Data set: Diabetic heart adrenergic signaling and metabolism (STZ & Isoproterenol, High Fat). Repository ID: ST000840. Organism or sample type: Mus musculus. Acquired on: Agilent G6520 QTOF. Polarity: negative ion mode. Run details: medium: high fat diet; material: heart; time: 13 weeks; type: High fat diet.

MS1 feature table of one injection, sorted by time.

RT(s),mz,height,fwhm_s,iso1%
1156,208.926,1.9e3,11,-
1156,282.241,1.2e3,123,-
1156,812.060,9.9e2,6,-
1156,678.078,9.3e2,9,-
1157,261.029,2.9e3,7,-
1157,354.049,1.1e3,8,-
1157,255.078,1.0e3,9,-
1158,360.073,1.2e3,10,-
1158,522.897,8.5e2,13,-
1159,286.958,4.5e3,21,-
1159,392.937,2.4e3,13,29
1159,288.956,2.3e3,9,-
1159,496.971,2.1e3,9,-
1159,518.979,1.4e3,4,-
1159,316.966,8.9e2,6,-
1160,480.998,4.7e3,8,-
1160,462.929,4.6e3,13,23
1160,332.971,2.0e3,13,-
1160,410.951,1.8e3,10,28
1160,536.079,1.3e3,9,-
1160,618.067,1.2e3,10,-
1160,156.934,9.6e2,9,-
1160,540.912,9.3e2,14,-
1160,330.926,8.4e2,5,-
1161,482.966,2.6e3,7,-
1161,473.031,1.5e3,8,-
1161,429.006,1.2e3,6,-
1161,467.002,1.1e3,7,-
1161,160.956,1.1e3,10,-
1161,1035.973,9.0e2,7,-
1162,444.920,2.9e3,12,26
1162,348.933,2.0e3,9,19
1162,311.004,1.3e3,12,-
1163,587.091,3.6e3,10,17
1163,351.045,2.6e3,10,23
1163,530.053,1.4e3,9,-
1163,247.045,8.7e2,9,-
1164,192.981,3.5e3,12,-
1164,422.992,1.8e3,9,-
1165,212.953,2.9e3,11,-
1165,248.972,2.7e3,12,-
1166,343.008,3.4e3,7,-
1166,290.933,1.3e3,11,-
1166,529.085,9.0e2,7,-
1167,807.101,2.2e3,9,-
1167,319.032,1.6e3,14,-
1167,404.926,1.3e3,10,-
1167,392.061,1.0e3,9,-
1167,431.023,1.0e3,9,-
1167,792.112,8.9e2,10,-
1168,822.080,2.6e3,13,34
1168,111.003,1.3e3,8,-
1169,231.008,1.9e3,10,-
1169,495.045,1.7e3,12,-
1169,198.990,1.6e3,19,-
1169,129.015,1.0e3,9,-
1170,391.559,2.5e3,10,-
1170,519.031,1.6e3,11,-
1170,437.050,1.1e3,9,-
1170,787.132,8.6e2,12,-
1171,489.025,3.5e3,8,-
1171,198.993,1.8e3,15,-
1171,302.932,1.3e3,11,-
1172,481.022,2.7e3,7,17
1172,318.081,1.1e3,9,-
1172,272.872,1.0e3,51,-
1172,414.964,9.2e2,8,-
1172,436.052,8.7e2,22,-
1173,194.899,1.9e3,51,-
1173,316.969,1.3e3,9,-
1173,511.006,1.1e3,9,-
1173,168.983,9.5e2,17,-
1174,266.081,1.2e3,10,-
1175,959.946,8.7e2,136,-
1176,206.060,3.3e3,10,-
1176,134.041,3.1e3,10,-
1177,379.067,8.9e2,16,-
1178,326.897,4.9e3,8,22
1178,564.034,1.5e3,10,35
1178,265.101,9.3e2,7,-
1179,188.955,4.2e3,7,-
1179,435.052,2.6e3,26,-
1179,248.921,2.1e3,7,-
1179,344.906,1.4e3,7,-
1179,174.942,1.4e3,12,-
1179,404.870,1.1e3,6,-
1179,480.053,1.1e3,6,-
1180,118.937,3.6e3,8,-
1180,324.936,1.7e3,14,-
1181,134.908,1.9e3,9,-
1181,252.905,1.8e3,7,-
1181,747.042,9.8e2,8,-
1182,322.034,4.9e3,10,-
1182,230.013,2.8e3,15,-
1182,731.072,1.6e3,8,47
1183,513.027,2.3e3,25,31
1183,306.558,8.4e2,12,-
1184,272.078,4.3e3,12,-
1184,671.061,3.7e3,13,32
1184,247.038,1.9e3,26,21
1184,295.083,1.7e3,25,-
1184,400.991,1.5e3,11,-
1184,344.999,1.4e3,11,-
1184,338.037,1.3e3,11,-
1185,236.014,3.2e3,9,-
1185,386.021,1.9e3,11,-
1185,504.062,1.3e3,10,-
1185,935.153,1.2e3,8,39
1185,661.108,1.2e3,13,47
1185,143.040,1.2e3,11,-
1185,693.041,1.1e3,12,-
1185,677.067,8.9e2,12,-
1185,382.975,8.8e2,6,-
1186,655.088,4.3e3,12,30
1186,400.995,1.4e3,10,-
1186,656.088,1.2e3,11,58
1186,256.227,9.7e2,26,-
1186,257.915,9.6e2,30,-
1188,687.033,1.0e3,11,-
1188,489.267,8.5e2,17,-
1189,198.946,3.6e3,18,-
1189,270.930,1.5e3,11,-
1190,366.914,2.8e3,8,18
1190,508.092,1.6e3,11,27
1191,456.082,8.7e2,10,-
1192,336.887,1.5e3,59,-
1192,256.225,1.0e3,12,-
1193,455.082,3.7e3,10,22
1193,364.876,1.5e3,10,-
1193,643.099,8.4e2,13,-
1194,310.891,1.5e3,13,-
1194,196.896,1.3e3,12,-
1194,174.947,1.1e3,22,-
1194,312.896,8.5e2,14,-
1194,463.255,8.4e2,14,-
1195,208.926,4.4e3,15,-
1195,233.915,3.1e3,14,-
1195,234.913,2.7e3,15,-
1195,210.923,2.0e3,18,-
1195,214.906,1.5e3,15,-
1195,257.913,9.6e2,16,-
1195,489.261,9.1e2,23,-
1196,292.880,2.7e3,12,-
1196,138.934,1.1e3,34,-
1196,156.937,9.4e2,15,-
1197,258.912,3.2e3,127,-
1198,136.930,2.2e3,65,-
1200,359.083,1.4e3,5,-
1201,230.988,4.8e3,8,12
1201,337.043,1.0e3,13,-
1202,304.050,2.7e3,10,-
1202,245.004,2.4e3,7,-
1202,256.226,9.4e2,64,-
1203,441.954,1.0e3,12,-
1203,449.275,9.7e2,42,-
1203,581.959,9.7e2,5,-
1204,419.974,3.3e3,12,-
1204,384.989,1.3e3,8,-
1205,421.969,1.5e3,9,-
1205,509.980,1.5e3,10,-
1205,513.028,1.4e3,8,34
1205,390.006,1.4e3,11,-
1205,730.100,1.2e3,12,-
1205,383.047,9.9e2,12,-
1205,773.034,9.8e2,7,-
1206,579.970,4.5e3,10,31
1206,561.961,3.8e3,10,33
1206,428.036,3.0e3,11,23
1206,426.010,2.4e3,7,-
1206,262.997,2.0e3,15,-
1206,435.051,1.9e3,11,-
1206,405.000,1.7e3,9,-
1206,737.058,1.3e3,8,-
1206,653.119,1.3e3,9,-
1206,407.263,1.2e3,11,-
1206,705.131,1.1e3,9,46
1206,527.992,1.0e3,11,-
1206,657.946,9.6e2,11,-
1206,517.019,9.5e2,9,-
1206,540.098,8.6e2,9,-
1207,450.017,3.7e3,12,23
1207,704.130,3.1e3,9,31
1207,753.052,2.8e3,9,-
1207,1062.134,2.7e3,7,38
1207,384.996,1.5e3,10,-
1207,701.083,1.4e3,6,29
1207,432.006,1.2e3,8,-
1207,192.981,1.1e3,13,-
1207,639.934,1.1e3,9,-
1207,1078.110,1.1e3,7,45
1207,439.039,1.1e3,9,-
1207,707.119,9.9e2,8,-
1207,423.017,9.9e2,12,-
1207,386.009,9.6e2,12,-
1208,576.058,4.1e3,9,21
1208,360.062,3.3e3,9,-
1208,150.973,1.9e3,11,-
1208,717.056,1.7e3,8,46
1208,516.037,1.6e3,9,-
1208,372.043,1.5e3,10,-
1208,1040.149,1.2e3,9,48
1208,449.017,9.1e2,14,-
1209,835.031,1.1e3,6,-
1209,851.005,1.1e3,7,-
1210,459.036,2.3e3,6,-
1210,485.974,2.2e3,7,-
1210,604.049,1.9e3,9,-
1210,813.051,1.8e3,5,-
1210,487.979,1.2e3,9,-
1211,579.950,3.1e3,5,-
1211,588.057,2.1e3,10,16
1211,603.942,1.4e3,221,-
1211,585.954,1.3e3,7,-
1211,529.978,1.1e3,8,-
1211,581.948,8.5e2,7,-
1212,459.985,3.7e3,7,-
1212,583.947,1.2e3,6,-
1212,683.932,8.9e2,8,-
1213,114.928,3.1e3,8,-
1213,565.947,1.3e3,6,-
1214,358.870,1.2e3,6,-
1214,291.019,8.4e2,6,-
1215,165.012,1.1e3,8,-
1215,134.915,1.0e3,9,-
1215,178.960,9.3e2,17,-
1216,1033.909,4.0e3,9,24
1216,330.871,2.9e3,34,-
1216,121.024,1.8e3,8,-
1216,428.836,1.1e3,38,-
1216,456.824,8.4e2,35,-
1218,254.968,2.5e3,8,-
1218,450.821,1.8e3,52,-
1218,414.832,1.3e3,28,-
1218,412.860,1.0e3,24,-
1219,158.920,2.0e3,14,-
1219,472.802,9.2e2,35,-
1220,232.896,4.7e3,26,-
1220,496.777,9.0e2,8,-
1221,336.875,3.9e3,35,-
1221,436.808,2.3e3,37,-
1221,326.974,1.1e3,7,-
1222,1017.941,3.0e3,29,-
1222,372.835,1.7e3,10,-
1222,360.863,1.2e3,25,-
1222,260.901,1.0e3,36,-
1222,200.940,1.0e3,8,-
1223,178.878,1.3e3,12,-
1223,414.828,1.3e3,9,-
1224,352.847,2.2e3,18,-
1224,273.000,8.6e2,6,-
1225,96.965,3.6e3,43,-
1225,214.883,2.0e3,30,-
1225,276.879,1.4e3,9,-
1225,297.857,1.1e3,7,-
1225,318.862,1.1e3,35,-
1225,452.799,1.0e3,22,-
1225,291.022,8.9e2,25,-
1226,118.946,2.5e3,55,-
1226,237.891,1.1e3,14,-
1228,356.839,3.3e3,33,-
1228,394.832,2.4e3,29,-
1228,436.804,2.3e3,12,-
1228,338.870,1.6e3,14,-
1228,220.891,9.2e2,37,-
1228,138.924,9.0e2,23,-
1228,255.904,8.8e2,26,-
1229,392.846,1.4e3,46,-
1230,340.865,1.2e3,34,-
1230,297.860,1.0e3,27,-
1230,196.903,9.7e2,8,-
1231,298.859,1.3e3,37,-
1232,158.925,1.4e3,23,-
1232,235.904,1.1e3,23,-
1232,280.897,9.4e2,44,-
1233,237.894,1.2e3,40,-
1234,454.805,1.5e3,20,-
1234,476.805,1.2e3,33,-
1234,326.978,9.9e2,25,-
1235,316.866,1.5e3,32,-
1235,396.836,9.3e2,29,-
1235,241.134,8.6e2,8,-
1236,376.829,1.4e3,39,-
1236,178.879,1.3e3,21,-
1236,354.833,1.2e3,23,-
1237,238.893,1.3e3,42,-
1238,194.933,3.4e3,15,-
1238,326.973,1.0e3,7,-
1238,514.765,9.0e2,35,-
1239,315.870,1.2e3,38,-
1239,454.812,1.1e3,15,-
1239,505.245,9.1e2,63,-
1240,134.888,1.0e3,25,-
1240,278.853,8.7e2,11,-
1241,280.223,1.0e3,11,-
1242,214.880,1.7e3,9,-
1242,494.768,9.1e2,23,-
1243,434.807,2.6e3,27,-
1243,476.811,1.2e3,30,-
1244,374.835,4.2e3,41,23
1244,352.844,2.0e3,29,-
1244,276.877,1.6e3,5,-
1244,512.773,9.5e2,30,-
1245,136.930,1.4e3,26,-
1247,235.906,1.4e3,8,-
1247,238.890,1.0e3,10,-
1247,200.937,9.7e2,37,-
1248,152.921,1.5e3,26,-
1248,196.907,1.1e3,14,-
1249,156.929,2.6e3,52,-
1250,330.880,2.5e3,11,-
1250,326.979,1.0e3,26,-
1251,396.846,9.7e2,20,-
1252,276.879,1.3e3,9,-
1252,295.870,1.3e3,32,-
1253,178.956,1.0e3,24,-
1253,260.901,8.7e2,9,-
1254,372.844,4.3e3,33,-
1254,390.854,2.9e3,31,-
1254,173.950,8.7e2,37,-
1254,338.875,1.9e3,36,-
1254,432.809,1.9e3,28,32
1255,256.889,1.0e3,9,-
1256,235.903,2.1e3,27,-
1256,276.874,1.4e3,11,-
1256,398.840,1.0e3,47,-
1256,214.889,1.0e3,9,-
1256,373.848,9.7e2,6,-
1257,262.995,3.4e3,33,23
1257,330.885,2.4e3,13,19
1257,354.837,1.6e3,32,-
1257,373.843,8.8e2,24,-
1258,260.904,1.0e3,27,-
1259,332.859,8.7e2,18,-
1261,313.879,1.8e3,26,-
1261,384.953,1.4e3,22,-
1261,196.908,1.1e3,5,-
1263,350.848,8.9e2,12,-
1263,178.959,8.5e2,9,-
1265,196.903,1.3e3,5,-
1266,487.266,9.9e2,30,-
1269,138.932,9.6e2,51,-
1270,407.267,1.6e3,133,-
1270,124.002,1.1e3,26,-
1271,396.850,1.5e3,26,-
1271,274.873,1.4e3,9,-
1271,332.849,1.1e3,25,-
1275,196.900,1.7e3,10,-
1275,461.260,1.1e3,13,-
1276,134.890,1.5e3,20,-
1276,487.265,9.6e2,7,38
1277,112.932,1.2e3,12,-
1278,210.923,2.2e3,24,-
1279,461.253,1.4e3,13,-
1279,257.914,1.1e3,33,-
1279,259.910,9.5e2,38,-
1281,233.915,3.8e3,25,-
1281,310.890,1.9e3,28,-
1282,364.877,1.8e3,22,35
1282,256.226,1.1e3,55,-
1283,336.885,2.6e3,37,-
1283,476.078,2.1e3,10,-
1283,449.276,9.2e2,43,-
1284,208.926,4.7e3,24,-
1284,292.881,3.5e3,27,-
1285,366.878,9.8e2,19,-
1286,214.906,2.1e3,26,-
1286,370.859,8.6e2,9,-
1286,338.882,8.4e2,13,-
1287,311.897,8.8e2,5,-
1288,461.256,1.3e3,11,-
1289,156.938,1.1e3,24,-
1289,487.270,9.9e2,24,-
1290,358.112,2.1e3,9,-
1290,344.098,2.0e3,7,-
1290,247.047,1.4e3,11,-
1291,274.872,2.0e3,10,-
1291,192.903,1.4e3,10,-
1292,195.898,4.1e3,7,-
1292,350.848,3.3e3,8,25
1292,196.897,2.7e3,18,-
1292,399.993,1.6e3,10,-
1292,419.995,1.3e3,10,-
1292,421.988,9.6e2,9,-
1292,257.917,9.0e2,23,-
1293,273.873,3.0e3,9,-
1293,440.014,1.8e3,12,-
1293,159.886,1.0e3,9,-
1293,421.993,9.4e2,8,-
1293,725.078,9.0e2,5,-
1293,461.967,8.9e2,5,-
1294,732.058,3.2e3,11,-
1294,748.029,1.5e3,9,30
1294,178.881,1.1e3,9,-
1294,448.961,9.5e2,9,-
1295,280.226,1.1e3,37,-
1296,1058.116,1.7e3,10,-
1296,445.997,9.4e2,14,-
1299,390.991,2.5e3,36,-
1299,150.974,1.7e3,33,-
1299,640.920,1.6e3,21,39
